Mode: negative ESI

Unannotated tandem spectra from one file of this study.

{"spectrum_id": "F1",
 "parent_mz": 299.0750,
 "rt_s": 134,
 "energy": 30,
 "mzs": [93.032,137.022],
 "intensities": [0.223,1.000]}

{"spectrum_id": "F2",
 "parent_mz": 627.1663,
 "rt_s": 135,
 "mzs": [289.071,290.073,291.074,335.076,337.092,338.094],
 "intensities": [1.000,0.160,0.016,0.029,0.336,0.054]}

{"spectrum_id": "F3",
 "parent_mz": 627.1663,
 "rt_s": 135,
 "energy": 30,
 "mzs": [96.863],
 "intensities": [1.000]}

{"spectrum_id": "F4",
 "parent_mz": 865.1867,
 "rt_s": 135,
 "mzs": [289.071,290.073,291.074,335.076,337.092,338.094,579.149,580.150,865.187],
 "intensities": [1.000,0.160,0.016,0.029,0.336,0.054,0.110,0.026,0.014]}

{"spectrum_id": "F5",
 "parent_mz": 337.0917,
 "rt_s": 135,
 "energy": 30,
 "mzs": [96.856,96.863,119.047,163.037,191.054,337.092],
 "intensities": [0.096,0.197,0.256,1.000,0.209,0.165]}

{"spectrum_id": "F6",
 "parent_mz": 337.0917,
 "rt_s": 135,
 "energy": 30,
 "mzs": [119.047,163.037,173.043,191.054,337.091],
 "intensities": [0.361,1.000,0.027,0.291,0.173]}

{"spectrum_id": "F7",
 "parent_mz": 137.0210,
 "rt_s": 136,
 "mzs": [137.021],
 "intensities": [1.000]}

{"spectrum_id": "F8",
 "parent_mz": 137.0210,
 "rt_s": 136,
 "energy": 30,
 "mzs": [83.011,93.032,109.027,137.022],
 "intensities": [0.684,0.260,0.346,1.000]}

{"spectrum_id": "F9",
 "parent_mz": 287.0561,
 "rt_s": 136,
 "mzs": [287.057],
 "intensities": [1.000]}

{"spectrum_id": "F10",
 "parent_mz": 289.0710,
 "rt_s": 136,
 "mzs": [287.057,289.071],
 "intensities": [0.018,1.000]}

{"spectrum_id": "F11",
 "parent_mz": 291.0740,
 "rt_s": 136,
 "mzs": [287.057,289.071,291.074],
 "intensities": [0.018,1.000,0.016]}

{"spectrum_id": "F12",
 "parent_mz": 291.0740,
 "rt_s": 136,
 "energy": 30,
 "mzs": [96.858,109.026,247.084,291.075],
 "intensities": [0.111,0.086,0.180,1.000]}

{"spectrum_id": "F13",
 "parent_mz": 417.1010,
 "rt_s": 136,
 "mzs": [287.057,289.071,290.073,291.074,325.047,335.076,357.057,417.101],
 "intensities": [0.018,1.000,0.160,0.016,0.011,0.029,0.010,0.027]}

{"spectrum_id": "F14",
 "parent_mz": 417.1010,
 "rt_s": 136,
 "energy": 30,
 "mzs": [96.862,108.019,109.027,152.009,163.036,241.070,417.101],
 "intensities": [0.050,0.218,0.160,0.933,0.028,0.031,1.000]}

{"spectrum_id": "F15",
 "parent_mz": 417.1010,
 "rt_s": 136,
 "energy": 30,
 "mzs": [108.019,152.009,417.099],
 "intensities": [0.348,0.986,1.000]}

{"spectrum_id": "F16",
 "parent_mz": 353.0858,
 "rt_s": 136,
 "mzs": [353.085],
 "intensities": [1.000]}

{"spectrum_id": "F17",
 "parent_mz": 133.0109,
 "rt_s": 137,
 "mzs": [133.011],
 "intensities": [1.000]}

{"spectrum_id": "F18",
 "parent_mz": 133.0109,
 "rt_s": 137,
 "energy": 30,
 "mzs": [71.012,96.860,115.001,115.918],
 "intensities": [0.616,0.460,1.000,0.288]}

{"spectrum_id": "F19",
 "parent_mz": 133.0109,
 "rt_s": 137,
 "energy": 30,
 "mzs": [71.012,96.863,115.001,115.918],
 "intensities": [0.572,0.278,1.000,0.334]}

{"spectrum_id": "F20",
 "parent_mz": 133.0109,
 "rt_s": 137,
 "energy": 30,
 "mzs": [71.012,115.001],
 "intensities": [0.797,1.000]}

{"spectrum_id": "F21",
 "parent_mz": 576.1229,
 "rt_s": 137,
 "mzs": [576.124],
 "intensities": [1.000]}

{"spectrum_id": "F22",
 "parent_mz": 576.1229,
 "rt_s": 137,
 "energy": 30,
 "mzs": [72.211,96.861],
 "intensities": [0.668,1.000]}

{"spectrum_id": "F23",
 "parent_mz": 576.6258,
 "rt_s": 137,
 "mzs": [576.626],
 "intensities": [1.000]}

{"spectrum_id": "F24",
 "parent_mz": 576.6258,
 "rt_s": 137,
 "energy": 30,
 "mzs": [125.021,151.037,161.021,289.070],
 "intensities": [1.000,0.390,0.178,0.397]}

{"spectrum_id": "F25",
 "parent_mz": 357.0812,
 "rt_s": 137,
 "mzs": [323.031,324.034,353.086,354.088,355.091,357.081],
 "intensities": [0.152,0.023,1.000,0.154,0.030,0.479]}

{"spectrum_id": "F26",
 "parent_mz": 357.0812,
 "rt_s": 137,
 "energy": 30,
 "mzs": [96.858,165.052,223.059,289.070],
 "intensities": [0.294,0.314,0.384,1.000]}

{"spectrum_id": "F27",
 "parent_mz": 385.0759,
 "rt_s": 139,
 "mzs": [175.058,176.061,179.052,385.076],
 "intensities": [1.000,0.046,0.023,0.231]}

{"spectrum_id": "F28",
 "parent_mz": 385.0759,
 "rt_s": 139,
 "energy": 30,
 "mzs": [72.718,96.857,177.016],
 "intensities": [0.240,0.246,1.000]}

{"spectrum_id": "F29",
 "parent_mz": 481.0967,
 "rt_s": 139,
 "mzs": [481.097],
 "intensities": [1.000]}

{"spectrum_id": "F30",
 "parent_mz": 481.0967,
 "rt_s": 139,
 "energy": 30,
 "mzs": [125.022,481.098],
 "intensities": [1.000,0.931]}

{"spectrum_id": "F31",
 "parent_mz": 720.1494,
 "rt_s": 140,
 "mzs": [719.142,720.150],
 "intensities": [0.042,1.000]}

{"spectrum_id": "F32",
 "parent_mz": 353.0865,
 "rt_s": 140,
 "mzs": [351.072,353.087],
 "intensities": [0.112,1.000]}

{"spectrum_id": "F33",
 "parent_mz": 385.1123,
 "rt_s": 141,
 "mzs": [265.070,351.072,352.075,353.069,369.080,375.068,376.072,385.113],
 "intensities": [0.048,0.375,0.050,0.029,0.022,0.059,0.008,1.000]}

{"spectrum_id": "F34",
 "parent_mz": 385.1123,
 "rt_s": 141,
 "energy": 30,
 "mzs": [96.863,99.006,123.042,151.074,177.016,193.084,205.084,221.079,233.080,251.089,341.122],
 "intensities": [0.193,0.154,0.477,0.170,0.270,0.840,0.120,0.297,0.359,0.527,1.000]}

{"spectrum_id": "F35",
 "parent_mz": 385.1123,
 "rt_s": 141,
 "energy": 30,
 "mzs": [96.861,123.042,193.085,251.091,341.118],
 "intensities": [0.538,0.353,0.535,0.284,1.000]}

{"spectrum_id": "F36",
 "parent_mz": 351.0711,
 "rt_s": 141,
 "mzs": [265.070,266.074,351.072],
 "intensities": [0.129,0.012,1.000]}

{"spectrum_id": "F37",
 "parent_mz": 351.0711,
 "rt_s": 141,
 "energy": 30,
 "mzs": [96.856,96.864,133.027,173.042,177.017],
 "intensities": [0.385,0.419,0.436,1.000,0.205]}

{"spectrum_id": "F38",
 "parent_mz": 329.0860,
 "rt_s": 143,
 "mzs": [325.091,326.095,327.094,329.086],
 "intensities": [1.000,0.133,0.020,0.974]}

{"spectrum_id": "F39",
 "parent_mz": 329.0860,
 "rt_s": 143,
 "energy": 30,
 "mzs": [96.859,123.042,167.032],
 "intensities": [0.104,0.164,1.000]}

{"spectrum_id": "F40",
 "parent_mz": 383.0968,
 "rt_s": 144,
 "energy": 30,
 "mzs": [96.858,123.042,145.011,193.085,219.063,339.106],
 "intensities": [0.332,0.459,0.654,0.642,0.313,1.000]}

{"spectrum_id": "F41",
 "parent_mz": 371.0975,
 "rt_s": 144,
 "mzs": [367.103,368.107,371.098],
 "intensities": [0.119,0.017,1.000]}

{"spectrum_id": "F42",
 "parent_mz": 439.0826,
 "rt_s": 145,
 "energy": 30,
 "mzs": [72.210,72.215,96.859,371.095],
 "intensities": [0.331,0.312,1.000,0.465]}

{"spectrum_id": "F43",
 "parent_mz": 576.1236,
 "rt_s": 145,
 "mzs": [367.103,368.107,371.098,372.100,373.101,383.097,384.099,439.083,489.033,576.124],
 "intensities": [0.119,0.017,1.000,0.162,0.020,0.459,0.066,0.026,0.015,0.025]}

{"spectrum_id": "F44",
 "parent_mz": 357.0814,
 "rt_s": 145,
 "mzs": [353.086,354.091,357.082],
 "intensities": [0.101,0.015,1.000]}

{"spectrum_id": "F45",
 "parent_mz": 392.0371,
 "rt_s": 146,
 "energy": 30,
 "mzs": [73.035,169.011,300.998,316.031,392.038],
 "intensities": [0.403,1.000,0.479,0.399,0.396]}

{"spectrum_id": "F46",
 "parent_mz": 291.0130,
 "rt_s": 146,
 "mzs": [291.013],
 "intensities": [1.000]}

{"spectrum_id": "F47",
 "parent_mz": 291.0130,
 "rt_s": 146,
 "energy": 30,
 "mzs": [96.856,96.863,175.037,177.053,203.032,221.043,247.022,291.012],
 "intensities": [0.138,0.516,0.879,0.172,1.000,0.164,0.870,0.343]}

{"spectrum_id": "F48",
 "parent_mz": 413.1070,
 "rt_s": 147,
 "mzs": [413.107],
 "intensities": [1.000]}

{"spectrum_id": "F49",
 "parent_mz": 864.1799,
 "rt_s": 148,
 "mzs": [415.122,416.124,419.117,864.184],
 "intensities": [0.239,0.042,0.009,1.000]}

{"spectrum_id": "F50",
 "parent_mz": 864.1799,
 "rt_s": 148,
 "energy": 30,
 "mzs": [125.022],
 "intensities": [1.000]}

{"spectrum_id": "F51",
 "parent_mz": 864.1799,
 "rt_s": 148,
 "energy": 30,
 "mzs": [125.021],
 "intensities": [1.000]}
